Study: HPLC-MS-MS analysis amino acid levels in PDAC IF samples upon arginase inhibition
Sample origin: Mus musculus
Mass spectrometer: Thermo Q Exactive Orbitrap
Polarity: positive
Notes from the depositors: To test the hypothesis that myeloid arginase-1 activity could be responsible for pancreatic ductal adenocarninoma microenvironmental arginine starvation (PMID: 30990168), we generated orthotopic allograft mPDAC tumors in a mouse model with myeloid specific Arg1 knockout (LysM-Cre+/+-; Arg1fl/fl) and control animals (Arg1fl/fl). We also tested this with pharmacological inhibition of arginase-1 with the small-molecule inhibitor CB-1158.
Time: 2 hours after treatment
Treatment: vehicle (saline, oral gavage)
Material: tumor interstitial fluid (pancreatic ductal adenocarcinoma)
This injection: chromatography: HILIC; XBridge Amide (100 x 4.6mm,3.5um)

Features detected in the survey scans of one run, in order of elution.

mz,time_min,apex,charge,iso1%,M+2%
466.1745,4.01,2.5e5,1,20,-
458.3130,4.01,1.1e5,2,46,-
285.1096,4.01,8.6e4,-,-,-
289.2268,4.01,4.0e4,-,-,-
224.0372,4.01,3.8e4,-,-,-
401.0863,4.01,3.7e4,-,-,-
465.2452,4.01,3.5e4,-,-,-
313.3209,4.03,4.4e5,1,21,-
368.4241,4.03,3.6e5,1,26,-
202.9690,4.03,2.4e5,-,-,-
246.2060,4.03,1.7e5,-,-,-
480.3263,4.03,1.4e5,2,41,-
170.1285,4.03,7.3e4,-,-,-
326.2543,4.03,6.4e4,-,-,-
320.2061,4.03,4.9e4,-,-,-
240.1439,4.03,4.7e4,-,-,-
284.9720,4.03,4.6e4,-,-,-
342.2116,4.03,4.1e4,-,-,-
137.0708,4.03,4.1e4,-,-,-
81.0472,4.03,3.6e4,-,-,-
156.9837,4.03,3.2e4,-,-,-
490.7911,4.03,3.1e4,-,-,-
345.2012,4.03,3.1e4,-,-,-
124.0238,4.03,2.9e4,-,-,-
261.9933,4.03,2.9e4,-,-,-
286.3100,4.05,4.2e5,1,20,-
328.1961,4.05,1.7e5,-,-,-
401.2287,4.05,1.6e5,-,-,-
372.2217,4.05,1.6e5,-,-,-
349.1253,4.05,1.4e5,-,-,-
393.1509,4.05,1.2e5,-,-,-
284.1700,4.05,1.2e5,-,-,-
305.0992,4.05,9.9e4,-,-,-
437.1779,4.05,7.9e4,-,-,-
301.1174,4.05,7.1e4,-,-,-
83.0813,4.05,5.9e4,-,-,-
153.0900,4.05,5.6e4,-,-,-
116.1069,4.05,5.5e4,-,-,-
415.1883,4.05,5.5e4,-,-,-
338.2164,4.05,5.0e4,-,-,-
198.1850,4.05,4.6e4,-,-,-
351.1923,4.05,4.6e4,-,-,-
220.9411,4.05,4.6e4,-,-,-
60.0639,4.05,3.7e4,-,-,-
169.1334,4.05,3.6e4,-,-,-
172.1523,4.05,3.6e4,-,-,-
285.1231,4.05,3.1e4,-,-,-
297.2418,4.05,2.9e4,-,-,-
288.2277,4.08,6.0e5,-,-,-
451.3053,4.08,3.0e5,2,39,-
430.3007,4.08,2.6e5,-,-,-
429.2919,4.08,2.3e5,2,44,-
407.2789,4.08,2.1e5,-,-,-
268.1308,4.08,2.1e5,1,26,-
342.2478,4.08,1.8e5,-,-,-
91.0534,4.08,1.7e5,-,-,-
228.1591,4.08,1.7e5,-,-,-
407.2029,4.08,1.5e5,-,-,-
416.2483,4.08,1.2e5,-,-,-
363.1778,4.08,1.2e5,-,-,-
252.1566,4.08,1.2e5,-,-,-
334.3095,4.08,1.1e5,-,-,-
299.1387,4.08,1.1e5,-,-,-
394.2581,4.08,1.1e5,-,-,-
340.3930,4.08,9.9e4,-,-,-
231.0991,4.08,9.9e4,-,-,-
374.3405,4.08,8.7e4,-,-,-
401.1929,4.08,8.5e4,-,-,-
391.1875,4.08,8.2e4,-,-,-
422.3472,4.08,8.1e4,-,-,-
330.2636,4.08,7.5e4,-,-,-
286.2121,4.08,7.5e4,-,-,-
460.2732,4.08,7.1e4,-,-,-
193.1432,4.08,6.8e4,-,-,-
228.2318,4.08,6.4e4,-,-,-
287.1250,4.08,5.6e4,-,-,-
98.9747,4.08,5.6e4,-,-,-
127.0864,4.08,4.3e4,-,-,-
160.1159,4.08,3.8e4,-,-,-
174.1316,4.08,3.5e4,-,-,-
61.0398,4.08,3.0e4,-,-,-
125.0820,4.08,2.9e4,-,-,-
431.1771,4.10,5.4e5,1,20,-
312.3618,4.10,5.2e5,-,-,-
474.3259,4.10,3.3e5,-,-,-
215.1751,4.10,3.2e5,-,-,-
203.0076,4.10,2.8e5,-,-,-
495.2554,4.10,2.2e5,-,-,-
244.0342,4.10,2.1e5,-,-,-
451.2290,4.10,2.1e5,-,-,-
386.2749,4.10,1.8e5,-,-,-
172.1330,4.10,1.7e5,-,-,-
473.3177,4.10,1.5e5,-,-,-
273.2283,4.10,1.5e5,-,-,-
404.2189,4.10,8.6e4,-,-,-
210.1486,4.10,5.1e4,-,-,-
253.1309,4.10,4.6e4,-,-,-
328.3205,4.10,4.5e4,-,-,-
94.0650,4.10,4.4e4,-,-,-
148.0966,4.10,4.2e4,-,-,-
96.8021,4.13,4.9e5,-,-,-
387.4746,4.13,3.9e5,-,-,-
469.1945,4.13,2.8e5,-,-,-
282.2788,4.13,2.7e5,-,-,-
190.1435,4.13,2.7e5,-,-,-
67.0417,4.13,2.6e5,-,-,-
243.0990,4.13,2.4e5,-,-,-
386.9579,4.13,2.1e5,-,-,-
101.0952,4.13,2.1e5,-,-,-
343.1880,4.13,1.8e5,-,-,-
246.1518,4.13,1.6e5,-,-,-
369.3826,4.13,1.4e5,-,-,-
444.2991,4.13,1.3e5,-,-,-
400.2706,4.13,1.1e5,-,-,-
89.0575,4.13,1.0e5,-,-,-
97.0529,4.13,1.0e5,-,-,-
106.2909,4.13,1.0e5,-,-,-
422.2841,4.13,9.9e4,-,-,-
229.1909,4.13,9.0e4,-,-,-
489.2926,4.13,7.4e4,-,-,-
250.1590,4.13,6.5e4,-,-,-
443.2734,4.13,5.4e4,-,-,-
370.2583,4.15,6.4e5,1,26,40
448.3413,4.15,5.7e5,1,29,-
299.1612,4.15,4.8e5,-,-,-
302.3049,4.15,4.5e5,1,17,-
328.2325,4.15,3.7e5,-,-,-
398.3250,4.15,3.6e5,1,23,-
242.2839,4.15,3.3e5,1,20,-
464.3129,4.15,3.0e5,1,22,-
214.2526,4.15,2.9e5,-,-,-
460.3104,4.15,2.8e5,-,-,-
430.3885,4.15,2.7e5,1,33,-
478.2915,4.15,2.6e5,-,-,-
468.3074,4.15,2.2e5,-,-,-
371.3270,4.15,2.2e5,-,-,-
446.2949,4.15,2.2e5,-,-,-
480.3081,4.15,2.2e5,-,-,-
346.3096,4.15,2.1e5,-,-,-
318.2786,4.15,2.0e5,-,-,-
348.3249,4.15,1.8e5,-,-,-
335.2207,4.15,1.6e5,-,-,-
464.3352,4.15,1.6e5,-,-,-
399.3576,4.15,1.4e5,-,-,-
320.2941,4.15,1.3e5,-,-,-
368.2799,4.15,1.2e5,-,-,-
333.1873,4.15,1.2e5,-,-,-
184.0730,4.15,1.2e5,-,-,-
84.0573,4.15,1.2e5,-,-,-
423.2730,4.15,1.1e5,-,-,-
298.2734,4.15,1.0e5,-,-,-
485.1808,4.15,9.5e4,-,-,-
452.3733,4.15,8.1e4,-,-,-
416.3721,4.15,8.1e4,-,-,-
317.2107,4.15,7.4e4,-,-,-
124.0832,4.15,7.0e4,-,-,-
475.2665,4.15,5.8e4,-,-,-
319.2261,4.15,5.7e4,-,-,-
155.1177,4.15,5.3e4,-,-,-
120.0807,4.15,4.0e4,-,-,-
228.2683,4.17,7.2e5,1,15,-
494.3234,4.17,6.7e5,1,27,-
438.2966,4.17,6.1e5,1,24,-
482.3230,4.17,6.0e5,1,19,-
482.3596,4.17,5.7e5,-,-,-
202.9689,4.17,4.3e5,-,-,-
481.2398,4.17,3.9e5,-,-,-
480.3440,4.17,3.9e5,1,32,-
437.2139,4.17,3.7e5,1,25,-
372.3098,4.17,3.7e5,-,-,-
370.2941,4.17,3.0e5,-,-,-
454.2913,4.17,3.0e5,-,-,-
402.3576,4.17,2.9e5,1,24,-
467.2242,4.17,2.9e5,-,-,-
423.1982,4.17,2.7e5,-,-,-
466.3277,4.17,2.7e5,-,-,-
416.2844,4.17,2.7e5,-,-,-
343.2949,4.17,2.4e5,-,-,-
300.9456,4.17,2.2e5,-,-,-
353.2319,4.17,2.2e5,-,-,-
349.1618,4.17,2.2e5,-,-,-
316.9196,4.17,2.1e5,-,-,-
200.2370,4.17,2.1e5,-,-,-
284.9721,4.17,2.0e5,-,-,-
490.3208,4.17,1.9e5,-,-,-
358.2425,4.17,1.9e5,-,-,-
402.2687,4.17,1.9e5,-,-,-
186.9952,4.17,1.7e5,-,-,-
102.0337,4.17,1.6e5,-,-,-
396.3099,4.17,1.6e5,-,-,-
467.2998,4.17,1.2e5,-,-,-
305.1356,4.17,1.1e5,-,-,-
268.2033,4.17,1.1e5,-,-,-
394.2938,4.17,1.0e5,-,-,-
422.3245,4.17,1.0e5,-,-,-
401.2610,4.17,9.9e4,-,-,-
302.1756,4.17,9.5e4,-,-,-
240.0274,4.17,8.8e4,-,-,-
98.9186,4.17,8.1e4,-,-,-
462.2975,4.17,7.0e4,-,-,-
